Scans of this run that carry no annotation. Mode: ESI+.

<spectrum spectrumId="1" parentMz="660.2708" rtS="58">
<mz_array>97.0308 98.0318 115.0407 126.0660 136.1121 164.1035 200.1299 201.1322 210.1107 211.0676 218.1380 228.1266 229.0723 246.1361 247.1375 255.1536 264.1404 292.1717 332.1669 378.1725 384.0136 510.2116</mz_array>
<intensity_array>1353 385 722 385 392 862 1444 630 743 813 435 1562 757 10000 687 392 1815 435 470 1177 476 722</intensity_array>
</spectrum>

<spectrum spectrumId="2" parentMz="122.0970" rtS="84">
<mz_array>77.0388 78.0413 78.9814 79.0540 80.9405 81.9384 93.0690 95.0499 103.0571 104.0572 105.0459 105.0705 106.0750 120.0788</mz_array>
<intensity_array>7319 658 411 4917 625 1448 559 3569 10000 905 1578 8354 1826 493</intensity_array>
</spectrum>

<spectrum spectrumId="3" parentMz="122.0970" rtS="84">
<mz_array>77.0389 78.0335 78.9870 79.0538 80.0510 81.0348 92.8996 95.0493 102.0471 103.0542 104.0567 105.0448 105.0712 111.8405</mz_array>
<intensity_array>459 1164 551 8545 1210 674 429 1133 551 3445 459 383 10000 337</intensity_array>
</spectrum>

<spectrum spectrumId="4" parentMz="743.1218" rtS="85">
<mz_array>79.0566 105.0713 122.0968 128.9606 206.0470 226.1577 248.0534 353.9519 427.1425 444.1380 444.4610 448.9969 489.5554 516.6310 540.0051 584.9774 590.9225 603.4570 622.0292 623.0300 624.0426 624.5181</mz_array>
<intensity_array>456 1625 2184 538 518 518 673 569 518 673 435 714 456 600 632 776 466 559 10000 3291 476 466</intensity_array>
</spectrum>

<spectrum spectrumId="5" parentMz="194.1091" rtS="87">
<mz_array>90.9039 90.9484 95.0477 98.0627 99.9481 103.0527 105.0711 107.0509 113.9399 119.0833 133.0621 135.0457 139.1200 157.1133 158.0793 162.1184 164.0586 168.9287 170.9109 172.9492 180.9103 190.9638</mz_array>
<intensity_array>769 806 934 696 623 897 677 4395 916 659 732 10000 824 623 787 623 769 897 1172 696 677 714</intensity_array>
</spectrum>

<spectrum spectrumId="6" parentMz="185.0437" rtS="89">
<mz_array>80.9458 81.9599 84.9588 88.9550 90.9508 93.0441 95.0459 97.9692 98.9734 106.9645 107.9494 109.0824 110.0720 113.9629 118.0303 118.9215 118.9445 137.0727 138.0778 154.9618 161.0495 173.0927</mz_array>
<intensity_array>1031 1559 2637 1151 3311 983 1942 10000 1271 911 935 1606 1175 5181 1103 1390 3716 935 1678 1103 1031 1055</intensity_array>
</spectrum>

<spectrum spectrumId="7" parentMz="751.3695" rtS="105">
<mz_array>116.0707 193.1013 199.0855 241.0369 244.1615 283.1098 283.1349 284.1057 301.1876 302.1938 469.2673 526.3036 581.4130 588.2132 602.0466 602.1636 622.0415 648.2467 674.3718 685.2408 724.0036 751.3801</mz_array>
<intensity_array>1011 884 1137 1726 1769 927 947 884 1537 1031 1179 1685 1200 989 989 1179 1685 1095 863 927 1053 10000</intensity_array>
</spectrum>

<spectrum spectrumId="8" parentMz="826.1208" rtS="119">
<mz_array>164.9309 171.0654 188.0712 189.0739 281.1213 305.0791 318.0793 369.2034 388.1046 412.1671 468.6982 529.9563 548.1979 601.8962 620.2115 620.8809 621.8176 622.0262 623.0336 648.4918 711.7382 734.5977</mz_array>
<intensity_array>1360 899 5352 1382 899 768 1118 943 833 1009 987 855 768 1206 1316 789 943 10000 3245 811 789 987</intensity_array>
</spectrum>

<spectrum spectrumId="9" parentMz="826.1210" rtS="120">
<mz_array>146.0620 147.0607 170.0813 188.0700 189.0733 205.0968 246.9252 246.9840 280.1195 370.1235 510.5351 540.0087 550.0502 558.7407 591.8362 622.0292 623.0295 624.0535 634.4881 698.9108 721.9617 723.9750</mz_array>
<intensity_array>1315 417 417 2830 845 407 470 449 511 386 428 679 397 417 783 10000 1305 637 407 491 417 449</intensity_array>
</spectrum>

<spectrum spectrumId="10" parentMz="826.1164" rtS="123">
<mz_array>146.0621 188.0702 189.0730 205.0967 622.0299 623.0395 625.0448</mz_array>
<intensity_array>641 3774 603 1438 10000 1625 213</intensity_array>
</spectrum>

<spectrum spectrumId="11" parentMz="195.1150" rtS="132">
<mz_array>80.0499 84.0811 91.0524 98.0601 99.0612 107.0487 107.9072 108.0553 117.0311 128.9533 133.0874 135.0445 136.0458 136.9307 138.9555 153.9138 169.0462 170.9151 176.0185 176.0655 188.0267 195.1145</mz_array>
<intensity_array>402 936 421 5034 421 3638 468 421 421 486 440 10000 823 599 430 412 515 561 421 440 496 1169</intensity_array>
</spectrum>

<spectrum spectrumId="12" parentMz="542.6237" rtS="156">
<mz_array>84.0452 86.0985 102.0537 129.0635 129.1026 155.0780 190.0957 201.1257 213.1213 240.1373 255.1507 263.1342 284.1339 325.1454 356.2157 373.1736 378.0306 509.2375 520.2595 539.1945 540.2028 540.6614</mz_array>
<intensity_array>1823 10000 1678 1390 4675 2878 1439 1919 2327 1750 2158 3069 2686 1726 1823 1942 1415 1462 1439 3621 2637 1415</intensity_array>
</spectrum>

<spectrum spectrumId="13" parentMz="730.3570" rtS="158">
<mz_array>86.0958 102.0546 133.0593 151.0442 170.1240 171.0865 207.1159 215.1387 217.1331 244.1669 245.1652 260.1199 292.1140 298.2048 340.1363 371.2135 395.1065 421.0744 422.1649 423.1660 436.1735 580.2627</mz_array>
<intensity_array>3879 3142 1858 1694 1721 1913 1694 2158 3115 10000 2323 3279 1885 1721 2622 1913 1831 1721 3416 1968 2050 1858</intensity_array>
</spectrum>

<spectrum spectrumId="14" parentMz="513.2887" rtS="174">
<mz_array>86.0978 101.0724 120.0801 126.0519 171.1520 180.1152 181.0940 185.1701 217.1308 227.1009 245.1138 314.2146 342.1825 361.6585 388.2235 389.2291 444.4216 455.2727 456.2707 472.2875 477.1065 487.2856</mz_array>
<intensity_array>1028 1333 1295 1505 3181 1010 1638 1047 4399 952 10000 972 2495 952 1276 1200 972 3792 1219 1200 1086 1562</intensity_array>
</spectrum>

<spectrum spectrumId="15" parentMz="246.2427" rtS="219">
<mz_array>84.9597 86.0591 88.0758 90.0759 96.0903 98.9893 102.0913 106.0849 119.0450 120.0797 152.0481 154.0808 189.9205 193.9557 200.1099 202.0312 206.9516 212.0718 213.0769 222.9293 228.2296 246.2415</mz_array>
<intensity_array>1740 641 1556 970 696 879 659 2620 1135 641 641 1117 787 769 952 1044 1135 1373 641 842 1080 10000</intensity_array>
</spectrum>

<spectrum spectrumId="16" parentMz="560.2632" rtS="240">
<mz_array>86.0640 150.0027 164.9198 206.0893 278.0480 289.9181 344.0830 376.4386 379.1344 381.2897 389.2608 394.8683 395.1076 400.0593 469.2317 490.5612 500.2151 506.2375 525.2435 542.1915 558.2411 560.2631</mz_array>
<intensity_array>133 133 133 163 170 150 136 163 146 143 143 184 180 245 136 170 167 197 303 156 357 10000</intensity_array>
</spectrum>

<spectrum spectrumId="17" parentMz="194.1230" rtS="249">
<mz_array>81.9636 88.0192 101.9481 105.0678 107.0493 117.9342 135.0441 135.0896 136.0508 136.1001 137.0384 143.9783 148.8978 155.0358 157.9918 166.1080 166.9449 170.9136 172.9524 183.1175 188.9219 194.1247</mz_array>
<intensity_array>961 1089 1025 1731 6772 833 10000 833 1261 940 1111 854 684 705 1004 1432 641 961 876 983 641 2457</intensity_array>
</spectrum>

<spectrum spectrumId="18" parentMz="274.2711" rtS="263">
<mz_array>86.9753 88.0762 106.0851 149.0292 149.0941 150.9401 154.0257 174.8925 183.9238 188.9710 194.9430 196.9676 211.9249 216.0759 220.8867 234.8489 237.8780 244.1313 256.2640 269.8139 272.3407 274.2748</mz_array>
<intensity_array>449 1178 659 729 603 659 870 603 617 519 435 463 449 519 589 547 491 968 1388 421 771 10000</intensity_array>
</spectrum>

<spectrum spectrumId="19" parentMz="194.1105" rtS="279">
<mz_array>76.9259 79.0531 82.9792 97.9704 106.0697 107.0517 108.0527 115.9542 133.0544 135.0438 136.9353 147.0908 147.9605 148.0757 153.0623 160.9106 161.9563 164.9136 177.0830 185.0508</mz_array>
<intensity_array>659 551 505 521 643 5205 1041 735 643 10000 781 643 704 567 551 367 950 643 490 536</intensity_array>
</spectrum>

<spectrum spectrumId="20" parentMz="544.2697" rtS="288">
<mz_array>128.9517 133.9667 161.1373 184.0693 188.9399 205.0136 208.9283 211.9659 220.9298 251.1159 301.0426 336.8667 339.2604 346.9930 355.0078 388.8852 400.8196 490.2472 523.7341 537.6889 540.2673 544.2643</mz_array>
<intensity_array>313 313 392 331 470 313 383 357 426 374 461 366 261 322 244 366 461 296 261 453 296 10000</intensity_array>
</spectrum>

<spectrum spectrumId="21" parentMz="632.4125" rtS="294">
<mz_array>245.1550 337.2542 355.2639 356.2674 357.2692 373.2733 374.2754 410.2557 419.7719 429.2281 431.2781 432.2878 447.2402 448.2498 465.2523 466.2567 467.2581 483.2632</mz_array>
<intensity_array>690 521 10000 3044 494 2201 710 305 202 311 1691 506 1785 517 3289 733 272 676</intensity_array>
</spectrum>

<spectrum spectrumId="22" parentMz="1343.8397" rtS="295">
<mz_array>431.2770 432.2800 449.2891 839.5645 840.5683 841.5696 842.5767</mz_array>
<intensity_array>3359 945 259 10000 5415 1472 340</intensity_array>
</spectrum>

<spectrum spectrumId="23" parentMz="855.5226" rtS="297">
<mz_array>90.9798 102.0537 120.0837 235.1127 237.1635 323.1709 343.1747 345.1379 431.2770 447.2425 448.2468 454.2939 465.2554 466.2519 483.2599 484.2727 605.1487 651.3767 702.7867 718.2000 814.1400 855.5248</mz_array>
<intensity_array>749 749 499 699 587 674 662 687 2135 2310 1149 836 3882 1536 1560 537 624 537 574 562 612 10000</intensity_array>
</spectrum>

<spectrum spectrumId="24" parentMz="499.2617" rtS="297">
<mz_array>94.0665 122.0616 128.9491 158.9668 160.1195 197.0785 410.1570 417.2441 419.2332 425.1994 426.1753 427.1138 427.1840 428.2115 435.2377 443.2332 448.2477 453.2594 454.2623 455.2624 471.2910 472.2849</mz_array>
<intensity_array>396 378 378 370 370 413 404 378 370 499 533 413 1316 490 559 396 473 10000 3259 499 559 860</intensity_array>
</spectrum>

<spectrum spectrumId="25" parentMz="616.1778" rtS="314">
<mz_array>118.9699 222.8850 228.9133 292.8877 296.8127 336.0825 361.1416 380.7865 391.9895 414.9642 429.8094 451.9123 455.9980 457.9826 478.0063 537.9924 540.0057 557.1654 558.1626 560.9822 599.1443 616.1849</mz_array>
<intensity_array>3750 3660 4106 4285 3750 5537 4465 3750 4019 6694 4910 4731 3660 5444 7144 3660 7500 5806 5269 4465 4375 10000</intensity_array>
</spectrum>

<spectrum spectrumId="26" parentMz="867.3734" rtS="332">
<mz_array>98.9765 148.0090 158.9675 226.1126 240.1371 299.1017 320.8843 325.8834 332.9535 437.1983 438.9258 452.8488 453.1686 454.1673 455.1751 456.1674 494.0860 544.8491 634.7627 710.6356 750.9874 838.3701</mz_array>
<intensity_array>337 409 305 385 313 425 441 313 289 682 321 409 10000 3147 1356 530 329 337 385 345 321 313</intensity_array>
</spectrum>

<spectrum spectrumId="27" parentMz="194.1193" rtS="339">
<mz_array>81.9590 95.0489 98.0600 105.0714 107.0485 108.0509 117.0302 126.9487 135.0435 135.8395 136.0464 141.9505 164.0807 182.9155 183.9327 194.1169</mz_array>
<intensity_array>346 1235 617 497 5635 1130 301 497 10000 301 663 346 497 994 572 934</intensity_array>
</spectrum>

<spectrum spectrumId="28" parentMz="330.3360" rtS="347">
<mz_array>98.9708 140.9181 194.9410 198.8748 212.9161 224.8777 227.1173 239.8515 243.8564 245.1468 261.1481 262.9224 269.1279 281.8533 294.1477 308.8800 312.1772 312.3261 319.1044 330.3352</mz_array>
<intensity_array>790 693 710 597 726 677 468 548 419 1016 758 419 581 532 661 419 597 1548 548 10000</intensity_array>
</spectrum>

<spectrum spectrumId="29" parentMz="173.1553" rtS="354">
<mz_array>77.0387 80.9940 84.9375 84.9608 88.0132 88.9521 89.9406 90.9042 92.9024 94.0636 99.0022 99.9763 102.9482 104.0077 110.9112 116.9724 117.9500 118.9112 118.9696 122.0196 124.9592 151.9388</mz_array>
<intensity_array>741 1307 755 5229 1064 1388 1307 10000 5122 809 997 836 903 1415 1024 2573 687 755 1254 1577 944 970</intensity_array>
</spectrum>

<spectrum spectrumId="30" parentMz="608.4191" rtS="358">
<mz_array>147.1156 163.1454 189.1684 247.1679 275.2023 339.2697 357.2784 358.2802 359.2910 394.2662 395.2711 403.2684 403.7672 412.2740 412.7776 413.2793 421.2875 431.2462 432.2543 449.2602 450.2604 467.2687</mz_array>
<intensity_array>326 255 231 222 231 936 10000 2715 324 260 222 273 282 706 240 253 220 1672 659 2666 719 1295</intensity_array>
</spectrum>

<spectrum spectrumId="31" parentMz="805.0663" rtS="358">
<mz_array>357.2808 415.2824 416.2861 417.2879 433.2924 434.2950 608.4203 608.9219</mz_array>
<intensity_array>283 10000 2231 216 1617 351 233 206</intensity_array>
</spectrum>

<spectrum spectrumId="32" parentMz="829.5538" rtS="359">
<mz_array>166.0154 203.1825 262.1277 277.1504 415.2778 431.2361 432.2581 436.2881 437.1965 437.2634 438.1938 438.2734 455.2740 491.0538 514.6801 607.8714 632.4916 757.5421 759.5223 787.4178 825.5599 829.5573</mz_array>
<intensity_array>239 254 244 239 573 269 343 304 1708 10000 328 1837 408 254 269 269 264 368 264 403 264 672</intensity_array>
</spectrum>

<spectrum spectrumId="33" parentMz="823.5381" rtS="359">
<mz_array>161.0187 354.1739 356.1002 412.2105 413.2715 429.2139 431.2419 432.2427 437.2654 447.2313 448.2252 449.2551 450.2610 466.8465 467.2639 497.2162 531.2552 537.2248 735.2245 805.5710 820.2266 823.5409</mz_array>
<intensity_array>796 674 709 674 674 744 2197 1558 5708 709 917 4014 2267 796 2457 692 900 848 744 848 865 10000</intensity_array>
</spectrum>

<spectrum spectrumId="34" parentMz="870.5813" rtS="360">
<mz_array>135.1241 215.0506 245.2264 256.0782 325.2125 337.2751 338.2744 397.1758 437.2611 438.2603 460.2780 461.1968 461.2801 473.2477 474.2437 475.2435 476.2390 478.2938 479.3010 543.0285 795.3280 830.0905</mz_array>
<intensity_array>943 1022 1788 904 904 10000 2612 963 3811 1808 2377 1670 1080 2671 3379 9097 2004 7031 2279 904 1022 1120</intensity_array>
</spectrum>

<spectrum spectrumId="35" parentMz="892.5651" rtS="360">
<mz_array>107.9715 337.2726 415.2875 437.2696 438.2777 439.2214 449.2592 451.7114 457.2301 458.2306 496.2139 496.2442 500.2765 501.2776 517.2556 684.8663 765.1561 845.5230 846.5212 849.5309 851.5509 852.5380</mz_array>
<intensity_array>1171 1527 1603 3333 2290 2468 1425 1119 5825 3538 1807 1705 10000 5342 1298 1272 1119 3384 1553 1221 2927 1450</intensity_array>
</spectrum>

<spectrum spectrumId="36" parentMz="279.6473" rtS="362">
<mz_array>84.0570 95.0848 97.1010 112.9876 113.9657 124.9981 132.0080 149.0571 162.9449 165.0306 167.0427 170.0766 179.0853 179.9266 184.0734 188.1044 204.0185 225.1344 228.9790 236.9902 240.1052 252.1412</mz_array>
<intensity_array>1605 1279 911 1519 1128 1497 976 1041 1041 1627 2169 1019 2061 955 10000 1215 933 2321 1019 1454 1561 998</intensity_array>
</spectrum>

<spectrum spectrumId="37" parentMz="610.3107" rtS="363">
<mz_array>90.9770 104.1073 120.9852 146.9750 194.9270 262.0882 279.0744 335.0452 335.1718 353.0631 414.8789 450.2732 462.2135 471.1858 483.2509 484.2612 497.2088 508.7449 532.1461 542.3181 543.3179 562.9249</mz_array>
<intensity_array>616 3984 737 1113 526 707 632 541 602 707 556 632 1068 722 10000 902 556 587 571 3232 602 602</intensity_array>
</spectrum>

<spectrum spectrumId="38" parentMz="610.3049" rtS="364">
<mz_array>86.0934 97.9892 133.9818 134.9984 200.9538 200.9750 242.9248 280.9017 285.0947 324.9332 376.8492 380.9456 424.0086 426.9896 431.9755 438.7470 472.8862 473.1385 483.2470 484.2668 543.3254 545.1443</mz_array>
<intensity_array>959 755 755 898 1021 857 796 980 796 1061 816 980 898 980 796 755 755 837 10000 919 1021 898</intensity_array>
</spectrum>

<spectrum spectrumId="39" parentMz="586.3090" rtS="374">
<mz_array>104.1078 128.9533 146.9812 164.9922 244.8453 246.8776 251.0090 280.1429 313.2728 360.0450 389.8969 459.2520 460.2533 461.2596 467.2568 482.2419 496.2113 510.7999 518.3145 519.3270 520.2648 576.8555</mz_array>
<intensity_array>7261 1506 3013 1252 842 1174 959 978 2388 900 1037 10000 2720 1370 900 1135 822 822 2700 1116 1194 803</intensity_array>
</spectrum>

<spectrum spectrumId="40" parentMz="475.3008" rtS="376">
<mz_array>86.0961 132.9865 154.1282 175.0142 195.0045 200.9519 233.0832 235.9799 243.9920 251.0476 252.0091 273.1405 285.2374 291.0328 307.1112 308.1109 331.1831 363.1744 364.1755 376.8463 449.2532 451.2094</mz_array>
<intensity_array>1415 968 992 1290 2208 2059 869 992 794 4839 1166 894 1439 1042 10000 2010 968 1836 1389 968 1141 1017</intensity_array>
</spectrum>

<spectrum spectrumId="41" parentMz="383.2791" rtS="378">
<mz_array>159.1180 170.9661 253.1072 286.8616 324.3289 339.0501 343.2070 343.3372 363.2651 366.2940 383.2777</mz_array>
<intensity_array>713 907 1317 648 540 605 950 756 799 713 10000</intensity_array>
</spectrum>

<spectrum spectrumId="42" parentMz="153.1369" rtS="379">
<mz_array>96.0780 96.9400 111.0920 126.1154 153.1393</mz_array>
<intensity_array>974 514 1434 690 10000</intensity_array>
</spectrum>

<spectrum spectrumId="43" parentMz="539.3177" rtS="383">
<mz_array>81.0688 128.9538 158.9673 182.0960 190.9377 193.0897 197.0076 200.9518 218.0852 264.8640 268.1875 283.2620 284.2691 293.8758 323.1970 336.9380 340.3228 341.1292 341.3244 497.2873 537.7969 539.3170</mz_array>
<intensity_array>420 506 439 372 324 420 334 1498 525 334 525 630 754 477 429 315 1517 439 334 668 315 10000</intensity_array>
</spectrum>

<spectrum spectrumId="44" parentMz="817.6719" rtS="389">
<mz_array>86.0944 90.9762 95.0839 104.1084 128.9545 184.0746 185.0741 186.0740 200.9557 216.9280 310.9279 312.1655 342.8991 390.2542 406.8646 412.9930 434.9965 437.1855 579.1307 656.5790 709.0710 754.2629</mz_array>
<intensity_array>397 448 509 671 468 10000 956 620 1312 1068 417 468 376 407 682 529 448 417 488 509 427 407</intensity_array>
</spectrum>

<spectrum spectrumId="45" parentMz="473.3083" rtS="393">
<mz_array>80.9496 116.1071 139.0747 143.1125 158.9597 173.1000 196.9164 200.9505 209.9970 226.9468 245.1910 251.9322 252.1435 307.1064 339.2442 359.2218 363.1766 394.2902 404.9633 415.2953 470.3840 473.3089</mz_array>
<intensity_array>737 930 872 620 930 717 737 1395 678 698 911 795 872 620 833 698 640 678 795 717 620 10000</intensity_array>
</spectrum>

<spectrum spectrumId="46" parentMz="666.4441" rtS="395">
<mz_array>124.9976 143.0081 158.9670 167.9940 171.0032 184.0760 226.8771 226.9571 233.1132 234.9093 247.1369 280.8850 301.1409 323.1573 330.8170 409.1577 477.2888 603.3803 603.4446 609.2339 630.8674 663.3562</mz_array>
<intensity_array>1509 1144 1849 1071 997 10000 1119 1046 949 900 1289 974 1022 949 974 949 974 925 1216 925 1313 949</intensity_array>
</spectrum>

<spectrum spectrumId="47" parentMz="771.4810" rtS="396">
<mz_array>170.1180 174.9546 182.9485 184.0752 226.9540 267.8733 296.8875 305.0656 305.1197 312.9279 357.2880 362.8517 430.8385 430.9061 437.1259 437.2038 438.1877 630.1155 713.5602 720.4568 738.2268 771.4919</mz_array>
<intensity_array>1279 1122 1122 1749 10000 836 1384 1462 1018 1149 2793 862 1201 1175 1227 2769 1071 1097 1097 940 809 7544</intensity_array>
</spectrum>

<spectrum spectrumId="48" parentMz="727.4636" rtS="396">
<mz_array>80.9483 82.9453 115.9592 149.0235 156.9864 184.0733 216.1008 241.0083 252.8917 268.8593 428.8584 432.0775 451.1697 453.2396 472.8311 477.1992 478.8632 530.9711 544.4930 563.2651 684.4173 727.4568</mz_array>
<intensity_array>818 795 795 1136 818 1432 1273 1136 795 1000 1250 955 773 818 977 1023 1000 795 841 1182 932 10000</intensity_array>
</spectrum>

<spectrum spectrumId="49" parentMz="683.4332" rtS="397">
<mz_array>90.9776 154.0668 200.9645 226.9499 243.9252 262.9276 264.8660 280.8964 324.2535 341.1591 345.2003 368.9350 377.2506 396.2551 416.8002 433.0330 436.8058 481.4324 597.1270 600.9794 625.6246 683.4341</mz_array>
<intensity_array>1311 468 660 813 539 508 518 356 356 691 508 457 559 529 417 417 427 488 447 396 406 10000</intensity_array>
</spectrum>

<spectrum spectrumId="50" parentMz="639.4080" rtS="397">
<mz_array>90.9753 158.9650 196.1113 215.0837 226.9507 232.9962 246.9599 254.9009 258.1441 262.1100 288.1759 306.8226 315.1522 326.8696 328.8643 348.8062 437.2031 507.2948 517.3260 551.0699 637.3917 639.4127</mz_array>
<intensity_array>1116 558 663 754 2942 573 543 634 543 784 724 634 558 649 679 543 769 558 528 649 543 10000</intensity_array>
</spectrum>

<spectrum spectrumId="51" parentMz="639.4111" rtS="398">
<mz_array>107.9669 140.0697 158.9648 226.9522 273.1042 283.2757 294.1642 298.9938 300.9542 311.2939 356.9903 363.8122 381.3654 411.1885 432.8563 435.8187 442.0447 446.3411 511.7449 551.2380 583.1234 639.4081</mz_array>
<intensity_array>844 572 1235 677 527 783 768 738 602 512 844 527 527 768 527 693 783 768 617 542 723 10000</intensity_array>
</spectrum>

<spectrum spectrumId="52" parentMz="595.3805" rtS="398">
<mz_array>151.1164 158.9681 198.9742 200.9533 213.0581 222.9486 226.9561 242.9370 252.8800 256.8976 262.9738 285.0133 312.3369 320.8627 347.7937 394.8165 429.0912 447.1217 456.9301 497.1432 554.3785 595.3756</mz_array>
<intensity_array>489 1666 596 1086 504 413 474 596 2355 551 581 459 811 795 428 489 642 612 443 474 688 10000</intensity_array>
</spectrum>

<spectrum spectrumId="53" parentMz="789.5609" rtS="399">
<mz_array>86.0958 140.1499 156.9895 158.9678 174.9574 184.0124 184.0734 185.0797 186.0750 295.0042 310.9358 338.7992 359.2954 378.9152 394.8948 491.2185 492.7493 542.2593 650.8687 684.9801 705.0295 789.5637</mz_array>
<intensity_array>671 724 813 954 1520 989 10000 1290 636 654 2120 813 707 2297 848 707 671 848 654 636 636 6377</intensity_array>
</spectrum>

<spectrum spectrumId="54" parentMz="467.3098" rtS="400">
<mz_array>116.0558 122.9520 135.0038 157.0843 165.1228 200.9500 205.0443 213.0178 216.9236 243.0946 294.3105 305.8879 343.2281 385.3413 426.3359 447.2777 464.2563 464.3056 464.4230 465.2426 465.3684 467.3052</mz_array>
<intensity_array>842 907 821 821 821 864 1080 972 994 886 778 950 950 929 756 1123 950 1533 929 778 1123 10000</intensity_array>
</spectrum>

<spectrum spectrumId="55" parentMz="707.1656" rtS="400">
<mz_array>121.0660 158.9632 178.2021 179.1041 184.8933 200.9544 227.9551 232.9061 268.9536 280.9100 355.0771 355.2912 363.8404 415.7937 437.1964 437.2755 501.4313 515.3746 546.8918 624.3183 705.4633 707.1669</mz_array>
<intensity_array>1732 3740 2559 1693 1654 2205 2284 2047 1456 1536 1536 1497 2244 1812 2401 1536 1497 1497 1890 1654 2717 10000</intensity_array>
</spectrum>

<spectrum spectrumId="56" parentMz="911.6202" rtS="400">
<mz_array>117.0921 122.0593 132.9844 158.9613 226.9526 301.2003 336.1046 362.9010 378.9183 388.8552 404.9193 405.9697 431.9159 432.8758 499.1836 504.8465 548.9272 682.8334 715.9572 839.6832 860.2695 911.6271</mz_array>
<intensity_array>684 737 648 792 1331 684 684 756 1547 594 863 828 720 863 684 737 612 1007 737 1115 648 10000</intensity_array>
</spectrum>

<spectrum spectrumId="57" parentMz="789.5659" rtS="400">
<mz_array>86.0973 174.9555 184.0361 184.0731 186.0732 200.9506 226.9499 238.9113 242.9408 244.1094 252.8762 310.9275 378.9120 389.8568 397.2661 415.7793 429.7965 446.8966 447.8281 547.1410 638.7525 789.5659</mz_array>
<intensity_array>806 577 523 10000 604 1959 1718 658 1047 966 779 1544 859 631 739 537 537 899 550 604 604 4900</intensity_array>
</spectrum>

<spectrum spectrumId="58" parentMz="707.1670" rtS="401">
<mz_array>184.0776 200.9506 226.9527 228.9563 285.0033 285.1075 300.8905 320.8710 336.9218 347.7876 362.9266 363.0762 437.1794 465.3105 488.3159 488.8978 504.1682 516.7805 525.0305 584.9426 693.3364 707.1711</mz_array>
<intensity_array>910 1603 1654 910 538 590 538 1205 1552 500 872 590 564 500 538 910 577 577 667 590 628 10000</intensity_array>
</spectrum>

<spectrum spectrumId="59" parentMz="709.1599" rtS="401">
<mz_array>184.8885 200.9494 201.9758 216.9486 231.0398 254.9614 300.8879 316.1949 326.9062 333.1884 343.2189 371.2737 441.3079 455.0559 496.1757 567.1534 600.0925 707.0493 707.1763 707.4066 707.5030 709.1695</mz_array>
<intensity_array>759 1741 728 681 538 554 633 743 696 665 775 665 570 570 585 633 570 585 10000 1013 1757 5586</intensity_array>
</spectrum>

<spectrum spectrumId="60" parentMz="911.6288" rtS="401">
<mz_array>104.1039 117.9618 128.9571 158.9649 200.9619 226.9493 256.9568 260.8871 330.9059 362.9282 404.9190 436.7910 437.1830 483.7970 485.8259 500.8428 533.6982 624.3411 777.4414 780.5813 816.0375 911.6287</mz_array>
<intensity_array>919 986 919 1884 852 5068 829 1121 807 1099 1345 785 1233 986 829 1188 807 875 897 1323 897 10000</intensity_array>
</spectrum>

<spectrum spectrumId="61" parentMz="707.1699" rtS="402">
<mz_array>90.9762 158.9626 186.9950 200.9526 216.9236 227.9571 242.9528 267.0811 296.8680 298.9405 301.2056 357.0808 358.2277 362.9441 373.1299 404.9222 412.0756 437.1253 509.1990 531.1293 573.2407 707.1697</mz_array>
<intensity_array>1586 905 524 1259 839 917 616 564 812 590 603 537 878 682 642 695 616 656 577 564 629 10000</intensity_array>
</spectrum>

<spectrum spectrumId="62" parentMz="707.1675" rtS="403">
<mz_array>80.9479 115.0728 200.9430 226.9466 234.0866 241.1434 242.1829 253.1365 257.9690 267.9808 320.8685 336.9294 368.9543 377.2654 432.7623 485.0991 515.3129 525.1500 624.9749 697.5248 705.4633 707.1755</mz_array>
<intensity_array>637 621 751 1520 898 915 719 686 637 654 784 817 833 670 588 588 768 572 850 555 588 10000</intensity_array>
</spectrum>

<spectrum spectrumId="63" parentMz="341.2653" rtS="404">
<mz_array>81.0347 85.1059 95.0833 100.0764 100.1112 147.1184 149.1328 154.1363 178.1372 220.8657 286.2082 296.8989 311.1472 338.3366 339.3505 341.2637</mz_array>
<intensity_array>732 1305 549 1121 870 709 1121 801 892 961 824 824 663 595 755 10000</intensity_array>
</spectrum>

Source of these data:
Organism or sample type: Fusobacterium periodonticum
Mass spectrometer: maXis
Preparation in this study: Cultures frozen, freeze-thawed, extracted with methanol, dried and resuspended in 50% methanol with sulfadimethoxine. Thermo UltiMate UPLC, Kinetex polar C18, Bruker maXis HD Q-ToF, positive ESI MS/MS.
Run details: time: 72 h anaerobic incubation; material: bacterial culture; medium: fecal culture medium with bile salts; method: polar C18 reverse phase, positive ESI, maXis Q-ToF; extract: methanol; strain: Fusobacterium periodonticum 1_A_54/D10
Project: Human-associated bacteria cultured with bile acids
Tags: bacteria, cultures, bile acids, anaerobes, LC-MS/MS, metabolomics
